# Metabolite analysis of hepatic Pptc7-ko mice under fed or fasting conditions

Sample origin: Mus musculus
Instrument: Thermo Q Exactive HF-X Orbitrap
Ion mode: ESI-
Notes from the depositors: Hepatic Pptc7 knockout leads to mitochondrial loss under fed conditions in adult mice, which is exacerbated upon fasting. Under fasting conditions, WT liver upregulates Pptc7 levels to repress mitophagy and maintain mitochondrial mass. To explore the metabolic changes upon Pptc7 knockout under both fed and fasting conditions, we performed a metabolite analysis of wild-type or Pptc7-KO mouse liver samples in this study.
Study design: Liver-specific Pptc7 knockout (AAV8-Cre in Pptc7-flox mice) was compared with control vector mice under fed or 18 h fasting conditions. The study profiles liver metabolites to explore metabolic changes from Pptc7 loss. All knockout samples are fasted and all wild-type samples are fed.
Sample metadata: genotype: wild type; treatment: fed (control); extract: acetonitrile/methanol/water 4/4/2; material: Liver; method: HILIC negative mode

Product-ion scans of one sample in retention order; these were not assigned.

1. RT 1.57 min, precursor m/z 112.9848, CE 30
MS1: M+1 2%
strong (>30%): 68.9948
medium (5-30%): 112.9847

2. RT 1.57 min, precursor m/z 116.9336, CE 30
strong (>30%): 116.9333
medium (5-30%): 71.0493 99.9250

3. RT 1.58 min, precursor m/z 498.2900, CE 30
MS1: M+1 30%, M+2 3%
strong (>30%): 498.2904

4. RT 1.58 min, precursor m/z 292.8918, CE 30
strong (>30%): 274.8812
medium (5-30%): 232.9247 292.8917

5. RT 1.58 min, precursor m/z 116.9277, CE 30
strong (>30%): 116.9277
medium (5-30%): 99.9249
weak (<5%): 71.0492

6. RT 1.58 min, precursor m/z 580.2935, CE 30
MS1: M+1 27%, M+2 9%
strong (>30%): 498.2900

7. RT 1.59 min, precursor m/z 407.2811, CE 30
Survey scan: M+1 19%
strong (>30%): 407.2806
weak (<5%): 405.2645

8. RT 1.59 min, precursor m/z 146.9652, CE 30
strong (>30%): 61.9873
medium (5-30%): 57.9746

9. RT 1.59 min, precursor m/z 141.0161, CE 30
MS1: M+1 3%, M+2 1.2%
strong (>30%): 59.0128 141.0199
medium (5-30%): 80.9643
weak (<5%): 100.1198 111.1070

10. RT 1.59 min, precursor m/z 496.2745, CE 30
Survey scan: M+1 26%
strong (>30%): 496.2746
weak (<5%): 61.9874 413.8245 435.8058

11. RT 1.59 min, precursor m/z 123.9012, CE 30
strong (>30%): 123.9012
weak (<5%): 79.9564

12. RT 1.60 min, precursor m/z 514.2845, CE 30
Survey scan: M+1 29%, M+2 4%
strong (>30%): 514.2852
weak (<5%): 513.5296

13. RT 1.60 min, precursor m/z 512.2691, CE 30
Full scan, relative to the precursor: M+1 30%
strong (>30%): 512.2694

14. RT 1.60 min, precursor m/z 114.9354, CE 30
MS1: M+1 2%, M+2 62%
strong (>30%): 114.9355
weak (<5%): 97.9305

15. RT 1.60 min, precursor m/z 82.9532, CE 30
strong (>30%): 82.9532
weak (<5%): 66.9582

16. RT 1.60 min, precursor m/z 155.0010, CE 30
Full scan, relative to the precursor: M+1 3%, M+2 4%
strong (>30%): 59.0128

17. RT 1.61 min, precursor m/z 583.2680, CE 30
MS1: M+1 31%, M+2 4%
strong (>30%): 498.2901
medium (5-30%): 583.2686

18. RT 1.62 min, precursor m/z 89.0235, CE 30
strong (>30%): 89.0235
weak (<5%): 53.0227 71.0128 87.0079

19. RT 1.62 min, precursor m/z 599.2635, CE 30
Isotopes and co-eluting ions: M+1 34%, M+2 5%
strong (>30%): 514.2852
medium (5-30%): 152.9952 283.2644 498.2900
weak (<5%): 599.2623

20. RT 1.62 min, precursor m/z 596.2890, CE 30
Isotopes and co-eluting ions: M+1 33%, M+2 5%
strong (>30%): 514.2852

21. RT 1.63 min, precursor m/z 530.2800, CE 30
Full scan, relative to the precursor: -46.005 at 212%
strong (>30%): 530.2806
medium (5-30%): 122.9749
weak (<5%): 61.9873 81.9696 362.3975

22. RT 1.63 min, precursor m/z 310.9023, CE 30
strong (>30%): 274.8813 292.8919

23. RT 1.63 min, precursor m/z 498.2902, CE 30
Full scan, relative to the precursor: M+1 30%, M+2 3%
strong (>30%): 498.2903
weak (<5%): 497.5665

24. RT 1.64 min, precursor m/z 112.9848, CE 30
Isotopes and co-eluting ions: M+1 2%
strong (>30%): 68.9947
medium (5-30%): 112.9848

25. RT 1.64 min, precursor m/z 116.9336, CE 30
strong (>30%): 116.9334
medium (5-30%): 71.0492 99.9249

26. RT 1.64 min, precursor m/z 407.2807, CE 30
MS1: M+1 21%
strong (>30%): 407.2808
weak (<5%): 406.7490

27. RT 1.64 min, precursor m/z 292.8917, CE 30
strong (>30%): 274.8812
medium (5-30%): 232.9247 292.8917

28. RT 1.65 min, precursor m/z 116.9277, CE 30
strong (>30%): 116.9277
medium (5-30%): 99.9249
weak (<5%): 71.0492

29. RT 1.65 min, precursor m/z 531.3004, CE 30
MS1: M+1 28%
strong (>30%): 531.3011
weak (<5%): 122.9750

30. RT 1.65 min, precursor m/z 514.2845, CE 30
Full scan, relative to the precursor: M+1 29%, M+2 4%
strong (>30%): 514.2852
weak (<5%): 513.5253

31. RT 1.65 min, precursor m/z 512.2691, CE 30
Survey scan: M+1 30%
strong (>30%): 512.2693

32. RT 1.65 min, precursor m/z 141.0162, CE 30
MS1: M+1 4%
strong (>30%): 59.0128 141.0199

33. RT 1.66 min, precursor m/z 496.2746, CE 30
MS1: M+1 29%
strong (>30%): 496.2745
weak (<5%): 413.8253 414.8302 435.8075

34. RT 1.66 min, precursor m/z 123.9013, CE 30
strong (>30%): 123.9012
weak (<5%): 79.9563

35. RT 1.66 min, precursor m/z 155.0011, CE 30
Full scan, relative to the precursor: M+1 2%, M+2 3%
strong (>30%): 59.0129

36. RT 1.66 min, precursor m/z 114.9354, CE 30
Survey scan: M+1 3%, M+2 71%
strong (>30%): 114.9356
weak (<5%): 97.9306

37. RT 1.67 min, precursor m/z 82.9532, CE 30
strong (>30%): 82.9532
weak (<5%): 66.9582

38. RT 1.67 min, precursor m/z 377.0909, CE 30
strong (>30%): 61.9873 96.9592 274.8811 292.8920 298.1174 314.8741 317.8707
medium (5-30%): 124.0067 194.9396 233.9241 277.8783 282.2525 295.8895 360.1488

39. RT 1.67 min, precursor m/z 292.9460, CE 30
strong (>30%): 274.8813
medium (5-30%): 232.9248

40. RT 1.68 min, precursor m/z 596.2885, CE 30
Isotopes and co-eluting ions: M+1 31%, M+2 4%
strong (>30%): 514.2850

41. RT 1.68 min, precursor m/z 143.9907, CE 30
strong (>30%): 61.9873
medium (5-30%): 112.0395

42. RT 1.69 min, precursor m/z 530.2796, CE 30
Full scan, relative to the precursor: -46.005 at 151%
strong (>30%): 530.2806
medium (5-30%): 122.9749
weak (<5%): 61.9873 165.0130 226.9454 278.0590 300.0569 366.3857 413.8254

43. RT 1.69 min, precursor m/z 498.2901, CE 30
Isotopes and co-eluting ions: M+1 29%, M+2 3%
strong (>30%): 498.2904
weak (<5%): 497.5698

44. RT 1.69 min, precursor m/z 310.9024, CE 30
strong (>30%): 274.8813 292.8919

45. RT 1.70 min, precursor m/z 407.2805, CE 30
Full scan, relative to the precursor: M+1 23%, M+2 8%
strong (>30%): 407.2808

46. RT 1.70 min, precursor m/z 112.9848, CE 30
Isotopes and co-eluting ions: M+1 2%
strong (>30%): 68.9948
medium (5-30%): 112.9846

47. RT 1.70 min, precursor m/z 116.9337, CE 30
strong (>30%): 116.9334
medium (5-30%): 71.0492 99.9249

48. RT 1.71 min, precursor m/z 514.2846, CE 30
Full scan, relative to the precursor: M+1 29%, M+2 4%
strong (>30%): 514.2852
weak (<5%): 227.0450

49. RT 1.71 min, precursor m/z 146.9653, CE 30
strong (>30%): 61.9874
medium (5-30%): 57.9747

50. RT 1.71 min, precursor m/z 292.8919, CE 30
strong (>30%): 274.8812
medium (5-30%): 232.9247 292.8917

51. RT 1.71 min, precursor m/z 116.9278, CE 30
strong (>30%): 116.9278
medium (5-30%): 71.0492 99.9249

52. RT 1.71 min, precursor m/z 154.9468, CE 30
strong (>30%): 59.0128
medium (5-30%): 154.9468

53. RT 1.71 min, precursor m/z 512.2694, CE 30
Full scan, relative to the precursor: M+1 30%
strong (>30%): 512.2694
weak (<5%): 227.0451

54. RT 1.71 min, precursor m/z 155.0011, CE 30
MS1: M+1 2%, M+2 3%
strong (>30%): 59.0128
medium (5-30%): 155.0014

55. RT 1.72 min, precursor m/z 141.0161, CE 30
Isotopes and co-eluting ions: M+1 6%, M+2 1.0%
strong (>30%): 59.0128 95.9336
medium (5-30%): 77.0056 110.9569 141.0199
weak (<5%): 81.0883 96.9413

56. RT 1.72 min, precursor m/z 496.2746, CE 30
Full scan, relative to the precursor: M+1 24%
strong (>30%): 496.2748
weak (<5%): 413.8249 414.8298 435.8062

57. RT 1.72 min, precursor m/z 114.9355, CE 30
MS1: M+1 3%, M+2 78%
strong (>30%): 114.9355
weak (<5%): 97.9306

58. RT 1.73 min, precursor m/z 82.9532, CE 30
strong (>30%): 82.9532
weak (<5%): 66.9582

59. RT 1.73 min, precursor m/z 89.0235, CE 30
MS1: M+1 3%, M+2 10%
strong (>30%): 89.0236
weak (<5%): 68.0066 71.0129 85.8814 87.0079

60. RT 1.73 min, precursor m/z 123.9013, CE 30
strong (>30%): 123.9013
weak (<5%): 79.9564
